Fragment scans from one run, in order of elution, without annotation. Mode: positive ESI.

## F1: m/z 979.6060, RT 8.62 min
high [40-100%]: 979.606
low [0-10%]: 283.259	284.263

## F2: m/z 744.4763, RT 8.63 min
high [40-100%]: 311.290
mid [10-40%]: 133.083	312.294
low [0-10%]: 89.059	155.067	177.109	287.144	313.296	331.171	375.198	741.437	741.940	742.438

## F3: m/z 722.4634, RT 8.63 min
high [40-100%]: 311.290
mid [10-40%]: 133.083	312.293
low [0-10%]: 89.059	155.067	177.109	287.145	313.298	331.170	375.197	719.426	719.925

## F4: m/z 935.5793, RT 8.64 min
high [40-100%]: 935.579
low [0-10%]: 283.259	284.262	311.291

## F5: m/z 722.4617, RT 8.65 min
high [40-100%]: 311.290
mid [10-40%]: 133.084	312.293
low [0-10%]: 89.059	155.067	177.109	287.144	313.296	331.171	375.195	719.427	719.924

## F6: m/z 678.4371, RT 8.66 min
high [40-100%]: 311.290
mid [10-40%]: 133.083	312.293
low [0-10%]: 89.059	155.068	177.109	199.094	243.118	287.144	313.297	331.170	675.396	675.901

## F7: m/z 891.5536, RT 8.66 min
high [40-100%]: 891.554
low [0-10%]: 283.259	284.262	311.290

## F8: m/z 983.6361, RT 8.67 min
high [40-100%]: 983.636
low [0-10%]: 283.258	284.263	979.683	980.689

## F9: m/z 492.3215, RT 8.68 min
high [40-100%]: 283.259
mid [10-40%]: 284.262
low [0-10%]: 89.058	133.084	285.267	333.184	377.209

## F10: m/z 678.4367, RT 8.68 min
high [40-100%]: 311.290
mid [10-40%]: 133.084	312.293
low [0-10%]: 89.059	155.067	177.109	243.119	287.145	313.296	331.171	675.397	675.898

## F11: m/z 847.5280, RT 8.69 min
high [40-100%]: 847.528
low [0-10%]: 283.258	284.262	311.290	312.293

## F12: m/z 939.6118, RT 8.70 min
high [40-100%]: 939.612
low [0-10%]: 283.259	284.263

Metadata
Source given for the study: food metagenome
Instrument: maXis
Study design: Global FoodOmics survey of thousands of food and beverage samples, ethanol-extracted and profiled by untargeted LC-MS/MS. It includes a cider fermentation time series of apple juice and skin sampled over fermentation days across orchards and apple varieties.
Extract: ethanol-water
Method: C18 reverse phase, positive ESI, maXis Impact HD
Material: food
Study: GFOP - Food - Plate1-26;28
